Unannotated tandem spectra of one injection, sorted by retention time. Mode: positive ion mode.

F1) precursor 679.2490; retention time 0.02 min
strong: [337.1026,365.1342]
medium: [366.1371]
weak: [277.0379,338.1067,339.1158,367.0796,367.1398,382.0426,663.2944]

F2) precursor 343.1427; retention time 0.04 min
strong: [163.0747]
medium: [105.0328,164.0764]
weak: [91.0560,106.0355,165.0805,253.9971]

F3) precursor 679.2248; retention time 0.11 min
strong: [337.1037,365.1345]
medium: [366.1367]
weak: [338.1068]

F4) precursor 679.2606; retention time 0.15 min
strong: [337.1035,365.1346]
medium: [338.1067,366.1358]
weak: [163.0759,243.0965,340.1039,344.1748,367.1329,587.0115]

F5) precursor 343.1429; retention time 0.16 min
strong: [163.0746]
medium: [105.0330]
weak: [106.0354,164.0785]

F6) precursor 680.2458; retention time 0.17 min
strong: [337.1029,365.1337]
medium: [338.1067,366.1358]
weak: [335.1724,364.0121,365.2270,425.9510,586.9781]

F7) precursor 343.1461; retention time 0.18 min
strong: [163.0744]
medium: [105.0328]
weak: [106.0366,164.0771,225.1429,276.8759,312.8942]

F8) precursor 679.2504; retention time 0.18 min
strong: [337.1029,365.1349]
medium: [338.1043,366.1376]
weak: [233.0720,286.9229,339.1099,364.9383,367.1422,408.9161]

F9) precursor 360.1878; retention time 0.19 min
strong: [163.0740]
medium: [105.0332,164.0789]
weak: [106.0354,178.0939,222.1193,319.1817,329.8902,340.2178,344.1677]

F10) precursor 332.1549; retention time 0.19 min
strong: [149.0589]
medium: [105.0331,315.1218]
weak: [95.0874,133.0312,150.0628,178.9998,215.9668,229.0827,272.9236]

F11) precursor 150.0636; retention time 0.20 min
strong: [110.0081,128.0181]
medium: [105.0331,129.0184,146.0277]
weak: [110.9752,111.0084,114.9854,137.0349,150.0611]

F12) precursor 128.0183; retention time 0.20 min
strong: [110.0078,128.0182]
medium: [111.0104,112.0056]
weak: [107.0361,110.0656,110.9753,115.0268,119.0270,125.9867]

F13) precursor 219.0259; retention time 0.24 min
strong: [219.0262]
medium: [200.0419]
weak: [104.1055,111.9706,119.0184,140.0207,164.0374,174.0029,204.0115,215.9700]

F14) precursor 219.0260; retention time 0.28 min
strong: [219.0251]
medium: [217.1039]
weak: [104.1047,115.0889,132.9944,145.0657,191.0358,200.0419,200.1316,217.1517]

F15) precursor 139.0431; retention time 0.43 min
strong: [121.0395]
medium: [93.0445]
weak: [110.0580,119.0508,122.0425,123.0823,137.0224,137.0704]

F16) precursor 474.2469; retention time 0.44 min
strong: [132.1020]
medium: [163.0773,337.0963]
weak: [105.0313,120.0769,128.9899,164.0744,199.1430,262.9981,471.5219]

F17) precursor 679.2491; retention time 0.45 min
strong: [365.1349]
medium: [337.1033,366.1384]
weak: [179.0079,211.0892,313.1299,325.0335,334.0815,338.1055,433.0504]

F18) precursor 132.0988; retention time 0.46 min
strong: [132.1011]
medium: [130.0484]
weak: [103.0544,113.0570,115.0854,116.0690,121.0177,130.0125,130.0896,130.1576]

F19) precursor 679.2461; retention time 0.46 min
strong: [337.1038,365.1334]
medium: [366.1389]
weak: [291.0427,333.1627,338.1041,362.0273,367.1434,375.1801,488.7285]

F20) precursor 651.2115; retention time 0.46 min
strong: [337.1042]
medium: [365.1381]
weak: [97.0301,149.0563,183.0872,219.9320,253.0759,293.1664,304.1225,338.1064]

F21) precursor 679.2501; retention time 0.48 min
strong: [337.1028,365.1353]
medium: [338.1046,366.1397]
weak: [272.0734,325.1264,363.0984,420.0138,490.0828,516.6292]

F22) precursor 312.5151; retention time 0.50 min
strong: [149.0596]
medium: [105.0329]
weak: [109.0653,111.0760,123.0050,167.0682,169.0295,242.9878,256.0797,271.2550]

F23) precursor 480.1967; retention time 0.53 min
strong: [166.0847]
medium: [120.0807,121.0838]
weak: [136.0781,139.0537,149.0631,226.0385,239.0895,248.1095,262.1232]

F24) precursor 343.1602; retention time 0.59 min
strong: [163.0748]
medium: [105.0335]
weak: [106.0357,164.0764]

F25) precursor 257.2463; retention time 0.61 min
strong: [257.2462]
medium: [103.0759,163.0748,255.1190]
weak: [164.0778,187.0657,191.1667,197.0743,239.1299,255.0810]

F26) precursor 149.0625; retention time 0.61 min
strong: [149.0598]
medium: [105.0342,106.0348]
weak: [104.0215,107.0503,110.0090,131.0511,132.0058,134.9435,139.0247]

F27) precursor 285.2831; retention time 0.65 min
strong: [117.0935,124.0723,125.0930,141.0527,142.0880,151.9958,159.1368,183.1409,226.9421,242.0033]

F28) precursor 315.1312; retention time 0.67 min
strong: [149.0587]
medium: [105.0320,150.0616]
weak: [157.0808,177.0894,181.0804,205.0809,241.0795,299.2567,300.1353]

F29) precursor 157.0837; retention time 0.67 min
strong: [157.0831]
medium: [113.0601,141.0893]
weak: [113.9587,115.0714,128.0207,132.0827,137.0370,140.0499,140.9559]

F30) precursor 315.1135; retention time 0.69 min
strong: [149.0592]
medium: [105.0328]
weak: [149.1003,150.0612,175.0741,177.0882,203.1069,218.0137,290.1714,313.1542]

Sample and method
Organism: Homo sapiens
Mass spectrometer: maXis
Sample: material: skin swab
Title: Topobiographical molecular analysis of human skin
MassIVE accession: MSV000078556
